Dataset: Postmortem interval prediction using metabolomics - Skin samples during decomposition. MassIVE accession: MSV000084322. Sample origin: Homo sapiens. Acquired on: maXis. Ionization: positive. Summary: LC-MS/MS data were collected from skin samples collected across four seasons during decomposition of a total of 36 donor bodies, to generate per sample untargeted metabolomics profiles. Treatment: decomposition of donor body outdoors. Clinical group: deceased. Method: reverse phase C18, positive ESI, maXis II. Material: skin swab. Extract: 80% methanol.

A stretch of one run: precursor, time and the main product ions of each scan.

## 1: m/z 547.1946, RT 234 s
(215.0506;2)
(233.0780;14)
(234.0913;4)
(235.1414;3)
(335.1806;4)
(337.0430;3)
(337.1044;100)
(338.1109;14)
(339.1001;4)

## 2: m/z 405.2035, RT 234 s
(143.0672;58)
(163.0689;42)
(183.0705;53)
(204.1069;43)
(217.1095;55)
(227.1304;100)
(245.1459;52)
(251.0757;46)
(403.1973;60)
(403.2313;53)

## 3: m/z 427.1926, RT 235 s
(224.9203;18)
(237.0056;16)
(240.1649;19)
(284.1575;17)
(289.0745;17)
(293.1797;20)
(425.1629;27)
(425.2133;100)
(425.2644;20)
(427.1984;62)

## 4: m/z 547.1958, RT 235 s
(171.1161;3)
(233.0537;5)
(233.0817;11)
(234.0885;3)
(261.0997;6)
(336.1810;3)
(337.0314;8)
(337.1058;100)
(338.1154;15)
(381.1065;3)

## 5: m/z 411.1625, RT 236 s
(152.1062;13)
(175.0512;13)
(351.1245;13)
(351.1487;20)
(352.1169;13)
(377.2201;17)
(395.2553;14)
(409.1810;16)
(409.2603;28)
(411.1573;100)

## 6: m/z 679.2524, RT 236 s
(193.1259;4)
(235.1152;5)
(337.1046;43)
(338.0656;4)
(338.1023;8)
(363.1842;4)
(365.1371;100)
(366.1375;21)
(367.1365;7)
(367.2144;6)

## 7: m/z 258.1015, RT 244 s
(105.0208;43)
(163.0788;97)
(164.0779;100)
(191.0580;76)
(196.9954;49)
(197.0144;66)
(215.0225;77)
(216.0135;43)
(240.1233;45)
(258.0978;72)

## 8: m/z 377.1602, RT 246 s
(160.9930;8)
(178.9994;5)
(197.0151;7)
(197.0841;5)
(215.0194;8)
(258.1010;100)
(259.1035;7)
(277.0710;3)
(295.0840;14)
(313.0945;10)

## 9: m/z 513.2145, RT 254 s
(175.1183;23)
(192.1532;20)
(257.1559;22)
(261.1079;100)
(262.1133;23)
(265.0926;21)
(275.0871;68)
(327.0781;20)
(357.1973;25)
(412.1660;22)

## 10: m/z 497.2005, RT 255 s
(175.1150;4)
(259.0891;27)
(260.1027;5)
(261.0561;8)
(261.1087;100)
(262.1121;10)
(317.1395;9)
(377.1422;11)
(437.1813;8)
(495.2270;4)

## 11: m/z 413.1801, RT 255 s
(105.0352;44)
(106.0424;45)
(149.0604;100)
(173.1116;25)
(175.1027;28)
(195.1047;26)
(203.0964;25)
(235.1342;27)
(295.1612;57)
(307.1194;77)

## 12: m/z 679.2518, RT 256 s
(231.1322;7)
(295.1388;4)
(337.1065;41)
(338.1106;14)
(351.2214;4)
(365.1351;100)
(365.1912;4)
(366.1398;20)
(367.1261;4)
(367.1513;6)

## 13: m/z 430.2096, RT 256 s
(149.0593;26)
(171.1093;28)
(175.1105;37)
(203.1001;35)
(235.1204;43)
(235.1382;60)
(245.1373;30)
(295.1568;100)
(395.1899;29)
(415.2520;36)

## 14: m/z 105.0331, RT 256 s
(105.0137;15)
(105.0348;100)
(105.0688;14)
(105.5054;5)

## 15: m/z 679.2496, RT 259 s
(97.0661;4)
(263.1693;3)
(336.9431;3)
(337.0416;5)
(337.1050;40)
(338.1098;14)
(339.1066;4)
(365.0314;5)
(365.1378;100)
(366.1384;18)

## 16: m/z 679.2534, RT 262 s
(183.1094;2)
(200.1151;3)
(265.1381;2)
(337.1069;39)
(338.1098;8)
(365.1378;100)
(365.1947;2)
(366.1423;26)
(367.2072;4)
(471.2164;2)

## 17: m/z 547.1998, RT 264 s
(99.0435;3)
(233.0809;21)
(261.1116;3)
(337.1058;100)
(338.1044;18)
(339.1136;8)
(357.1460;3)
(431.1635;3)
(545.2042;3)
(545.2805;3)

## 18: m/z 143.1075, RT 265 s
(97.0577;11)
(113.9573;8)
(125.0982;12)
(143.1037;100)

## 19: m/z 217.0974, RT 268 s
(84.0920;19)
(105.0056;15)
(105.0331;27)
(139.0776;16)
(177.0758;17)
(179.0135;12)
(197.0171;12)
(214.9988;12)
(215.0505;12)
(217.0961;100)

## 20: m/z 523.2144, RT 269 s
(117.0678;7)
(194.1133;7)
(201.1288;7)
(220.1430;6)
(283.1317;6)
(404.1877;8)
(463.1888;25)
(464.2128;6)
(521.2932;5)
(523.2211;100)

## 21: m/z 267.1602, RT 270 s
(95.0854;100)
(99.0822;87)
(109.0621;71)
(179.1740;51)
(191.1070;62)
(197.0075;62)
(210.1171;81)
(233.1590;63)
(250.0545;56)
(262.0106;66)

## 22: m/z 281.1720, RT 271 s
(97.0973;14)
(99.0726;16)
(105.0337;18)
(113.0525;17)
(123.1226;13)
(149.1349;20)
(183.0186;14)
(225.0643;19)
(279.0711;14)
(281.1724;100)

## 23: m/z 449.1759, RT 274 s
(189.1075;8)
(227.1276;14)
(229.0509;13)
(233.0798;10)
(261.1612;8)
(327.1218;15)
(345.1901;8)
(429.2573;11)
(434.2584;9)
(449.1819;100)

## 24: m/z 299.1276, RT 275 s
(110.0864;84)
(123.0808;90)
(127.0877;83)
(163.0777;68)
(235.1279;70)
(239.0975;74)
(239.2342;69)
(275.2361;78)
(279.1824;100)
(281.0859;88)

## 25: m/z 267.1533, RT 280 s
(99.0584;10)
(155.1130;10)
(181.1262;10)
(202.1105;14)
(205.2046;14)
(209.1454;10)
(223.1320;19)
(251.1987;17)
(259.0687;11)
(267.1556;100)

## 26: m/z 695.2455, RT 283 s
(97.0614;9)
(337.0991;9)
(353.0999;36)
(353.1686;9)
(354.1012;12)
(365.1337;100)
(365.2072;9)
(366.1444;34)
(367.1033;10)
(693.3492;11)

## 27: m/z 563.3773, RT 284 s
(261.1060;12)
(323.1770;6)
(337.0888;7)
(337.1085;9)
(337.1662;6)
(353.1060;9)
(353.1983;6)
(415.2281;7)
(561.3345;6)
(563.3748;100)

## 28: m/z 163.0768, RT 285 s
(105.0357;20)
(163.0760;100)

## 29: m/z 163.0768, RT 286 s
(105.0309;31)
(163.0768;100)

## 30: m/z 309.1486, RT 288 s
(93.0363;6)
(95.0494;5)
(134.0672;7)
(162.0559;7)
(185.0579;5)
(189.1288;5)
(267.1070;8)
(268.0874;4)
(291.1971;5)
(309.1491;100)

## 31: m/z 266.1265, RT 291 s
(154.0076;100)
(163.0112;49)
(188.0177;47)
(201.0450;41)
(208.9971;80)
(247.1736;49)
(248.1368;38)
(248.2494;43)
(249.1500;50)
(263.0730;43)

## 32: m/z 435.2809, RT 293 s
(106.0354;7)
(121.0410;8)
(227.0583;7)
(269.2554;7)
(359.2772;7)
(365.1958;7)
(401.2627;7)
(433.2197;9)
(433.2935;7)
(435.2864;100)

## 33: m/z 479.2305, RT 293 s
(182.1215;36)
(190.0345;27)
(224.1659;29)
(233.0771;100)
(249.0585;31)
(270.1115;26)
(273.1317;26)
(477.1850;58)
(477.2460;50)
(479.2297;43)

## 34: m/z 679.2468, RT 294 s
(337.1020;42)
(338.0803;4)
(338.1119;6)
(339.1157;4)
(365.1345;100)
(366.1357;16)
(367.1259;4)
(367.2210;4)
(677.2728;3)
(677.3344;3)

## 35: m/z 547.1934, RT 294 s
(211.1036;4)
(233.0769;14)
(234.0525;5)
(261.1117;7)
(321.1875;6)
(337.0230;5)
(337.1046;100)
(338.1100;11)
(545.2779;8)
(547.1877;4)

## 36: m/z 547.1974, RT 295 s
(137.0899;3)
(233.0765;18)
(335.0958;11)
(337.1064;100)
(338.0588;4)
(338.1047;19)
(377.2033;3)
(378.2613;4)
(384.1674;4)
(390.2055;3)

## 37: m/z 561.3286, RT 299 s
(277.1955;75)
(287.0486;62)
(337.0969;91)
(355.2214;69)
(401.2010;69)
(401.2317;61)
(559.2876;95)
(559.3250;100)
(559.3661;83)
(561.3367;91)

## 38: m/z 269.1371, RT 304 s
(117.0569;12)
(141.1225;23)
(165.1706;13)
(209.2003;13)
(211.1566;12)
(247.1219;13)
(247.2192;13)
(251.1391;23)
(251.1978;14)
(269.1342;100)

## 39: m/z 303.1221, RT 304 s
(98.0524;18)
(103.9806;20)
(109.0684;24)
(137.0923;19)
(145.0838;34)
(171.0647;20)
(175.0978;17)
(180.1122;19)
(187.0902;19)
(303.1230;100)

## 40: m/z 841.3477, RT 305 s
(279.1757;5)
(421.1920;5)
(422.1942;4)
(661.2595;5)
(721.2486;6)
(721.3004;10)
(781.2187;6)
(781.3282;23)
(782.3268;12)
(841.3457;100)

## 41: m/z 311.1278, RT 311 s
(97.1013;59)
(122.0894;68)
(125.0906;98)
(139.1098;77)
(142.9410;87)
(210.1616;79)
(257.0894;59)
(277.2122;100)
(293.2015;98)
(309.1817;63)

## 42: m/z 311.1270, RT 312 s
(117.0927;71)
(142.9299;54)
(155.1046;100)
(179.1344;46)
(181.1281;62)
(195.0971;53)
(199.0304;48)
(263.2130;48)
(275.2034;48)
(309.2003;54)

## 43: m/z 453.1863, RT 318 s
(95.0684;91)
(107.0834;99)
(191.1312;68)
(227.1532;65)
(257.1590;68)
(283.2241;90)
(413.2726;78)
(415.1734;65)
(437.2885;79)
(451.2159;100)

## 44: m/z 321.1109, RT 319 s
(99.0431;4)
(113.0593;4)
(207.0983;4)
(218.1411;4)
(281.1407;5)
(301.1677;4)
(311.1115;4)
(319.1989;10)
(319.2985;7)
(321.1124;100)

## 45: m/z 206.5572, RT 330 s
(105.0334;100)
(121.1008;17)
(131.8827;7)
(164.9810;5)
(178.9879;13)
(179.0062;22)
(185.0477;25)
(187.0497;21)
(197.0113;7)

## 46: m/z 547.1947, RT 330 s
(193.0873;3)
(233.0537;4)
(233.0801;11)
(265.1866;3)
(337.1045;100)
(338.1098;25)
(339.1046;4)
(544.3417;3)
(545.1573;3)
(545.3047;4)

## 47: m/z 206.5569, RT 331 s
(105.0332;100)
(146.1824;10)
(150.0906;10)
(163.1907;12)
(166.1578;29)
(197.0216;54)

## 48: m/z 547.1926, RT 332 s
(233.0804;13)
(234.0751;4)
(337.0220;3)
(337.1028;100)
(338.0710;5)
(338.1038;28)
(339.1168;3)
(545.1356;3)
(545.2632;3)
(545.3065;4)

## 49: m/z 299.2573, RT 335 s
(163.1469;26)
(179.1406;23)
(239.2494;23)
(245.2290;36)
(263.2409;39)
(279.2360;27)
(280.2348;37)
(281.1987;30)
(281.2510;100)
(282.2560;27)

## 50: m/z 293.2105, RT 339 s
(107.0404;45)
(139.1157;37)
(159.1206;41)
(177.1336;40)
(215.0226;52)
(236.0168;39)
(253.1264;86)
(253.1459;100)
(258.0349;40)
(275.1936;42)

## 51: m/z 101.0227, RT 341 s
(80.1083;6)
(101.0236;100)

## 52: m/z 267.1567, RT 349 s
(83.0873;16)
(95.0424;23)
(98.9832;49)
(136.9608;19)
(136.9981;16)
(155.0442;20)
(211.0682;16)
(211.1062;16)
(228.9781;13)
(267.1582;100)

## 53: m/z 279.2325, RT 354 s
(91.0567;56)
(95.0604;63)
(95.0763;100)
(95.0924;54)
(167.0888;61)
(197.1546;65)
(219.0822;75)
(223.1810;72)
(261.2297;74)
(262.2315;62)

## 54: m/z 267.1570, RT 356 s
(127.1072;13)
(134.1074;13)
(147.1189;10)
(193.1498;8)
(209.1947;14)
(231.1757;12)
(250.1964;10)
(265.1279;7)
(267.1545;100)

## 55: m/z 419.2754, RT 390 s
(85.0847;5)
(89.0623;5)
(113.1397;6)
(157.0956;6)
(163.0739;45)
(164.0837;8)
(187.0272;5)
(221.1267;5)
(417.2512;5)
(419.2759;100)

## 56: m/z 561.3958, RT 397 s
(163.0737;23)
(164.0820;9)
(221.1531;4)
(253.1396;5)
(261.1079;7)
(265.1750;4)
(268.2193;4)
(351.2141;4)
(557.8545;5)
(561.3924;100)

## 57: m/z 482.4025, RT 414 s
(89.0358;35)
(177.1100;32)
(191.0139;51)
(193.1304;27)
(283.1706;69)
(406.1932;27)
(465.3037;31)
(465.3780;100)
(466.3760;53)
(482.3973;76)

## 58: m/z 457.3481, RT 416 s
(199.1509;4)
(227.0647;4)
(243.1951;3)
(253.1372;4)
(271.0834;9)
(327.1538;5)
(441.3690;8)
(455.2507;5)
(455.3218;6)
(457.3520;100)

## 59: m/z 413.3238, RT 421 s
(95.0525;5)
(163.1144;4)
(183.1200;4)
(259.1238;4)
(327.3071;5)
(395.2546;4)
(397.2515;4)
(411.2557;4)
(411.3736;12)
(413.3205;100)

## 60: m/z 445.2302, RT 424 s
(132.1017;8)
(259.0421;8)
(269.1892;7)
(303.0649;7)
(315.0991;8)
(333.1123;11)
(389.1660;14)
(427.3167;8)
(443.3328;100)
(445.2325;58)

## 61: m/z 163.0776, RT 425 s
(105.0317;43)
(106.0398;15)
(163.0763;100)

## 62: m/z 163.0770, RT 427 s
(105.0350;55)
(163.0732;100)

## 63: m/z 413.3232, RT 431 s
(109.1047;4)
(121.1033;4)
(133.1038;5)
(145.1025;5)
(226.1722;5)
(267.2244;5)
(327.2869;5)
(390.2243;5)
(411.3695;20)
(413.3186;100)

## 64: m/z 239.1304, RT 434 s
(105.0366;16)
(106.0436;16)
(117.0902;24)
(163.0747;100)
(163.1404;5)
(164.0884;15)
(169.0898;13)
(220.1063;11)

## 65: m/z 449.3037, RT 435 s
(93.0650;72)
(159.1166;83)
(237.1709;67)
(239.1487;72)
(299.2489;66)
(321.2312;62)
(356.3056;63)
(401.1433;69)
(447.2425;90)
(447.3051;100)

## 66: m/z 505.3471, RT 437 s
(81.0332;9)
(101.0603;14)
(267.0657;7)
(301.1906;7)
(309.2014;9)
(314.1541;7)
(337.1012;7)
(395.2303;7)
(502.3578;9)
(505.3459;100)

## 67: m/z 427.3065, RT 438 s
(173.1311;23)
(177.1368;25)
(182.1681;16)
(219.0859;16)
(225.0639;34)
(257.1679;25)
(283.2399;18)
(307.3028;18)
(393.3592;23)
(427.3065;100)

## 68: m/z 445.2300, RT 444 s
(95.0825;20)
(132.9834;18)
(179.0655;31)
(198.1243;21)
(241.0218;19)
(287.0742;24)
(311.2326;21)
(343.1495;22)
(427.3535;25)
(443.3413;100)

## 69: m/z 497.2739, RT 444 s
(123.0832;8)
(183.1700;10)
(259.1991;10)
(261.1130;16)
(277.2142;13)
(295.2339;13)
(296.2260;7)
(495.2606;26)
(495.3489;8)
(497.2735;100)

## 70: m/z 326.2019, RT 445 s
(93.0747;16)
(139.0602;9)
(175.1546;11)
(234.2249;8)
(269.1322;14)
(273.2577;19)
(289.2858;13)
(296.2297;9)
(308.2188;9)
(326.1997;100)

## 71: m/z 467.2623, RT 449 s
(109.1066;15)
(151.1031;15)
(175.1214;18)
(251.1282;19)
(291.2125;18)
(311.2939;35)
(339.1457;17)
(423.3172;20)
(451.3368;18)
(467.2581;100)

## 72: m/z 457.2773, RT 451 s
(139.1140;41)
(170.0203;75)
(197.0115;100)
(214.9767;41)
(215.0135;52)
(251.1468;40)
(253.0752;60)
(327.1488;70)
(455.3128;46)
(455.3453;65)

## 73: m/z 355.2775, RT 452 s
(99.0568;33)
(115.0062;28)
(123.0997;31)
(157.1200;24)
(281.2474;38)
(315.2309;28)
(323.2868;24)
(331.3117;100)
(332.3062;28)
(350.3168;35)

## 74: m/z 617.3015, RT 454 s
(179.0717;3)
(259.0350;7)
(269.1089;4)
(269.1360;8)
(315.0944;12)
(333.0979;3)
(389.1553;4)
(517.2511;3)
(615.4282;4)
(617.3015;100)

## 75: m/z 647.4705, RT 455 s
(192.1481;7)
(238.1736;8)
(251.1197;7)
(319.2137;7)
(337.0443;8)
(337.1047;75)
(527.2341;7)
(645.3154;12)
(645.4444;14)
(647.4713;100)

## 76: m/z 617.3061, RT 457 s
(177.0235;4)
(179.0584;3)
(259.0293;11)
(269.1390;14)
(275.0284;3)
(315.0939;15)
(389.1705;6)
(561.2390;4)
(615.3326;5)
(617.3029;100)

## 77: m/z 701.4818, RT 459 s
(104.0957;3)
(155.1476;2)
(163.0744;2)
(184.0432;4)
(184.0766;15)
(395.2728;2)
(419.2090;3)
(429.1874;2)
(699.4940;3)
(701.4772;100)

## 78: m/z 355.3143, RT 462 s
(111.1132;24)
(117.0528;27)
(135.1111;35)
(222.0243;24)
(224.1466;30)
(237.2255;42)
(331.3015;100)
(332.3045;40)
(339.3438;43)
(351.1958;36)

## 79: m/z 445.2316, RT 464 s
(406.2786;13)
(427.2973;29)
(427.3412;74)
(427.3608;74)
(428.3632;37)
(429.3477;16)
(442.3098;13)
(443.2872;29)
(443.3355;54)
(445.2310;100)

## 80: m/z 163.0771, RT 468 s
(87.7232;5)
(105.0433;16)
(122.5665;5)
(163.0778;100)

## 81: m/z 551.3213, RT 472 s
(155.0972;13)
(233.0965;13)
(246.1149;16)
(347.1995;13)
(393.2667;11)
(496.2066;12)
(533.3705;11)
(548.3629;12)
(549.3647;39)
(551.3222;100)

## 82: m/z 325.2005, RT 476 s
(97.0882;97)
(99.0474;88)
(111.1249;100)
(157.1027;62)
(192.1747;72)
(217.0804;57)
(265.2607;65)
(306.2245;67)
(323.2378;62)
(323.2764;100)

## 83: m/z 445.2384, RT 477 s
(161.0942;33)
(163.1104;35)
(315.1012;77)
(318.2923;34)
(371.1722;58)
(389.1673;43)
(390.1308;39)
(410.3413;35)
(427.3418;100)
(443.3446;84)

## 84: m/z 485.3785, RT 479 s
(101.0411;8)
(112.0739;5)
(175.1437;4)
(177.1665;4)
(227.1499;6)
(240.2390;5)
(245.0527;5)
(325.2110;5)
(483.3794;8)
(485.3849;100)

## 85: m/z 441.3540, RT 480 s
(95.0513;5)
(178.1631;5)
(189.0848;5)
(257.2233;6)
(261.1894;5)
(381.2653;5)
(425.3271;12)
(426.2797;5)
(439.3554;11)
(441.3573;100)

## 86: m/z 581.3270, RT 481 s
(165.0917;12)
(177.0104;10)
(199.0115;10)
(262.9861;12)
(282.1384;11)
(309.1739;13)
(479.2445;11)
(578.4560;13)
(579.3316;11)
(581.3199;100)

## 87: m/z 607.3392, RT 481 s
(271.2483;48)
(279.2703;45)
(340.2465;56)
(349.1013;47)
(431.3314;60)
(549.2737;46)
(605.2815;79)
(605.3295;97)
(605.3871;44)
(605.4410;100)

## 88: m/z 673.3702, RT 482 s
(175.1339;6)
(233.1767;10)
(389.2569;6)
(403.2320;6)
(407.2043;29)
(496.3765;6)
(617.2859;11)
(670.4255;6)
(671.5445;6)
(673.3659;100)

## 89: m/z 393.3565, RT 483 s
(95.0869;28)
(125.1323;29)
(149.0269;30)
(157.1076;42)
(160.1252;32)
(165.1665;35)
(199.1499;43)
(284.2313;31)
(309.2041;27)
(393.3553;100)

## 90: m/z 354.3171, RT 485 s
(95.0115;42)
(117.0662;35)
(153.1270;36)
(191.1774;41)
(214.1351;39)
(222.0635;35)
(313.3011;42)
(331.3075;100)
(349.2922;41)
(354.3203;59)

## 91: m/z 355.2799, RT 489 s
(83.0884;83)
(116.0667;67)
(246.1928;45)
(267.3182;56)
(296.1636;38)
(310.3024;45)
(313.3011;87)
(332.3337;100)
(335.2018;26)
(353.3394;57)

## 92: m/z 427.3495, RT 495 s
(125.0636;50)
(143.0700;44)
(177.1608;45)
(179.1801;38)
(191.1784;45)
(205.1970;70)
(217.1989;40)
(407.3569;79)
(409.3534;66)
(425.3577;100)

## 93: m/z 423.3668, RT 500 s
(111.1033;19)
(121.0988;14)
(175.1477;17)
(180.9893;26)
(191.1748;21)
(203.1779;28)
(205.1434;19)
(205.1944;44)
(219.1742;15)
(423.3650;100)

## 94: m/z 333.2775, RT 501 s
(107.0623;68)
(111.1196;30)
(123.1178;70)
(149.0609;100)
(176.0985;19)
(200.8610;87)
(211.1501;51)

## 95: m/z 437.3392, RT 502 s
(96.0522;41)
(121.0922;41)
(123.1197;52)
(154.0853;51)
(172.1238;42)
(193.1202;72)
(216.1477;52)
(419.4008;43)
(421.3474;100)
(437.3339;57)

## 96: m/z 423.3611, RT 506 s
(95.0856;16)
(109.0990;15)
(180.9901;25)
(193.1591;15)
(203.1811;14)
(219.1839;17)
(259.2050;13)
(327.2622;40)
(339.2518;14)
(423.3565;100)

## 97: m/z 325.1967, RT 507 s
(83.0881;5)
(97.1014;16)
(111.1187;5)
(147.0813;7)
(175.1520;4)
(255.1941;4)
(267.2547;5)
(267.2896;3)
(307.1140;5)
(325.1955;100)

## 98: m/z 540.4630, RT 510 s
(93.0586;14)
(109.0992;12)
(138.0963;9)
(174.1113;40)
(283.2852;9)
(522.4461;12)
(537.5232;9)
(537.5592;12)
(538.3951;10)
(540.4554;100)

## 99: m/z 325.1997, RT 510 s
(154.8620;5)
(197.1279;7)
(269.1127;7)
(270.1422;8)
(325.2021;100)

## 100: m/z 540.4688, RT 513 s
(139.0393;23)
(156.0987;59)
(174.1193;50)
(239.1420;22)
(282.2796;38)
(378.3365;24)
(381.3689;33)
(522.4575;74)
(537.1579;33)
(540.4626;100)

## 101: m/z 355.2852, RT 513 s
(217.1485;19)
(223.0380;29)
(241.1807;27)
(321.3130;25)
(335.2760;13)
(355.2801;100)

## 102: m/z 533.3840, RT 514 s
(133.0985;5)
(149.0653;6)
(248.1223;5)
(249.1042;7)
(278.2357;5)
(435.3438;6)
(518.3375;5)
(531.3201;8)
(531.3899;7)
(533.3804;100)

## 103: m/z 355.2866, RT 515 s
(111.1166;100)
(151.1145;86)
(161.0891;49)
(231.1342;63)
(297.2508;83)
(338.3742;56)
(353.2280;41)

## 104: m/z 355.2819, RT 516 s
(236.0611;9)
(240.0504;10)
(297.2208;4)
(353.2158;7)
(355.2803;100)

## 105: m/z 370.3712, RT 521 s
(95.0681;12)
(97.0996;12)
(115.0936;14)
(153.1231;20)
(170.1460;14)
(176.1461;14)
(212.2074;13)
(285.1693;16)
(311.2953;18)
(370.3759;100)

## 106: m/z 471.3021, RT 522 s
(139.1428;6)
(161.1173;6)
(179.1836;5)
(247.1517;5)
(396.3270;5)
(431.3990;4)
(468.4005;4)
(469.3110;4)
(469.3746;5)
(471.3079;100)

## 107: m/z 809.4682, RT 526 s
(101.0982;19)
(124.0898;16)
(233.1777;18)
(389.2292;14)
(431.1813;17)
(459.2324;14)
(505.3289;17)
(707.4081;17)
(807.4359;15)
(809.4590;100)

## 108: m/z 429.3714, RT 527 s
(85.0761;32)
(111.1115;31)
(127.0630;29)
(175.0867;30)
(249.1443;28)
(336.3081;32)
(410.3709;28)
(411.2971;31)
(411.3568;100)
(413.3816;68)

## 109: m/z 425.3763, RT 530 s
(111.1143;31)
(145.1089;29)
(180.9932;98)
(209.1287;25)
(217.2002;25)
(293.1023;24)
(367.1422;32)
(407.3673;40)
(423.2350;36)
(425.3724;100)

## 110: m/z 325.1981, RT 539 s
(137.0025;7)
(143.1067;11)
(205.1227;5)
(267.1389;8)
(281.8888;8)
(284.9153;5)
(294.1265;6)
(325.2021;100)

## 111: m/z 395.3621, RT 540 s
(93.0745;83)
(100.9953;71)
(107.0785;70)
(159.1053;70)
(159.1199;100)
(179.1714;55)
(255.1944;64)
(277.2948;57)
(393.2718;65)
(393.3489;61)

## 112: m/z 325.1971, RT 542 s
(172.0756;38)
(213.0499;75)
(289.1231;100)

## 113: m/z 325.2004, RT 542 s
(190.8877;3)
(197.9791;2)
(269.1347;3)
(279.9150;4)
(280.9389;2)
(291.1682;4)
(291.2051;4)
(307.2680;4)
(323.1939;6)
(325.2007;100)

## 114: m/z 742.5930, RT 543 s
(262.2499;57)
(263.2175;34)
(263.2574;38)
(299.0610;100)
(355.0728;36)
(503.1009;43)
(562.4921;34)
(724.5483;45)
(724.5961;32)
(739.5762;35)

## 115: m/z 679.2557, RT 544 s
(167.1097;15)
(199.1727;13)
(337.1067;69)
(338.1084;23)
(339.2488;13)
(365.1343;100)
(366.0905;20)
(366.1267;36)
(393.2438;13)
(677.4717;24)

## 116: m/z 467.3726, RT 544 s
(201.1702;19)
(205.1207;14)
(217.1953;15)
(386.9660;7)
(410.1703;7)
(423.2473;17)
(459.8961;7)
(465.3240;17)
(465.4541;23)
(467.3690;100)

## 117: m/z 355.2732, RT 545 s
(126.0196;26)
(141.1316;65)
(151.1047;59)
(153.0645;51)
(241.1452;48)
(279.2271;99)
(283.1783;42)
(353.2563;100)

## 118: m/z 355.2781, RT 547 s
(89.0634;18)
(325.3658;10)
(334.2538;5)
(355.2817;100)
